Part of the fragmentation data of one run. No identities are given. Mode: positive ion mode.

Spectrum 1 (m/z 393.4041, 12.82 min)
376.272, 27
375.272, 100
336.342, 4
335.269, 8
323.185, 20
311.275, 6
310.262, 4
309.202, 30
305.218, 13
291.241, 11
281.146, 6
269.113, 17
268.176, 36
267.162, 45
253.145, 4
251.143, 10
249.110, 11
239.122, 8
227.152, 11
215.111, 7
213.114, 4
199.127, 8

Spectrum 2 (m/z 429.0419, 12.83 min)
411.310, 24
410.285, 36
409.285, 100
393.239, 7
392.239, 6
391.277, 13
387.204, 3
383.282, 4
381.344, 4
365.284, 3
339.244, 4
317.184, 3
304.176, 3
303.203, 11
287.140, 3
286.190, 4
285.156, 29
283.187, 4
261.156, 3
231.167, 3
161.159, 3
145.130, 3

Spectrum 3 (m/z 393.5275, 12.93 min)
376.349, 14
375.257, 100
374.230, 6
335.251, 10
323.218, 22
309.177, 30
305.140, 13
297.288, 7
295.115, 9
291.187, 12
269.123, 27
268.137, 72
267.125, 55
265.214, 10
253.120, 6
251.157, 17
249.186, 12
239.100, 7
227.119, 9
213.086, 12
211.139, 7
199.048, 17

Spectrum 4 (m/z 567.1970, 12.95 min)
558.848, 17
551.322, 20
550.438, 31
549.326, 34
548.298, 36
547.327, 62
538.708, 16
509.290, 17
493.293, 31
449.211, 17
421.271, 18
419.216, 24
379.194, 30
337.267, 29
336.249, 20
335.112, 21
319.248, 43
293.156, 20
277.238, 21
270.990, 100
249.048, 17
179.141, 28

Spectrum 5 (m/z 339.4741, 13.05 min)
322.312, 15
321.306, 100
304.324, 9
303.293, 37
269.206, 9
255.112, 13
251.156, 4
241.086, 11
237.213, 6
227.187, 6
219.246, 5
213.258, 9
199.068, 5
195.203, 4
185.145, 5
177.198, 6
171.152, 6
167.128, 4
163.189, 4
157.086, 5
149.191, 5
139.139, 4

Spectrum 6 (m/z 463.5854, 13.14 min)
454.108, 3
447.329, 5
446.231, 3
445.351, 20
444.272, 7
421.255, 4
419.182, 8
418.155, 5
417.042, 4
401.225, 4
378.852, 3
357.210, 3
356.175, 31
355.177, 100
353.193, 7
336.177, 12
335.272, 4
320.864, 3
319.241, 4
318.164, 3
306.749, 4
293.312, 4

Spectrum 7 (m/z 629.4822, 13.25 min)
613.348, 12
612.413, 28
611.404, 57
610.334, 14
609.401, 13
545.309, 6
529.295, 16
518.211, 6
517.305, 13
515.315, 9
503.367, 5
490.302, 10
489.280, 53
351.220, 36
350.282, 10
349.182, 100
336.236, 5
335.200, 36
333.153, 15
331.163, 7
318.256, 14
317.191, 50

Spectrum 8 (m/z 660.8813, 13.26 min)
644.383, 4
643.361, 8
642.287, 9
641.370, 21
629.390, 4
627.430, 3
618.187, 2
615.207, 3
519.273, 2
383.334, 4
382.330, 23
381.303, 32
380.309, 100
379.298, 3
363.196, 3
335.189, 4

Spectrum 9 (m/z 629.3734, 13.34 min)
613.328, 16
612.402, 28
611.351, 63
610.373, 37
609.333, 82
599.388, 11
517.261, 9
515.206, 10
490.280, 8
489.335, 57
351.198, 38
350.219, 9
349.155, 50
337.092, 10
336.133, 9
335.198, 65
334.237, 23
333.190, 95
331.193, 10
319.176, 21
318.172, 9
317.204, 100

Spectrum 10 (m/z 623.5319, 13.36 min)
513.167, 4
512.190, 30
511.206, 100
495.182, 2
494.233, 17
493.262, 38
431.299, 2

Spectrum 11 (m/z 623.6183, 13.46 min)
607.323, 6
606.431, 10
605.341, 10
604.807, 3
604.386, 4
589.377, 3
588.371, 3
587.433, 6
561.398, 2
513.229, 8
512.258, 35
511.233, 100
495.206, 4
494.198, 11
493.231, 33
477.332, 3
431.269, 2
368.317, 3
331.197, 3
295.271, 3
293.230, 3
291.193, 2

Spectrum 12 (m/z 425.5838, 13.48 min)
409.259, 73
408.232, 44
407.287, 100
406.357, 20
391.305, 26
383.312, 19
381.158, 16
379.316, 21
373.356, 18
363.242, 22
339.087, 26
337.207, 19
325.206, 18
309.215, 21
301.136, 35
289.133, 20
285.190, 25
283.117, 19
281.168, 38
267.131, 63
235.150, 16
211.123, 20

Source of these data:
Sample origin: Fungi
Instrument: amaZon X
Preparation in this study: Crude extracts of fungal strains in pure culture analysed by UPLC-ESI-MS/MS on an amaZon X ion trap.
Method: UPLC-ESI-MS/MS, amaZon X
Material: crude extract of pure fungal culture
Setting: root endosphere isolate
Title: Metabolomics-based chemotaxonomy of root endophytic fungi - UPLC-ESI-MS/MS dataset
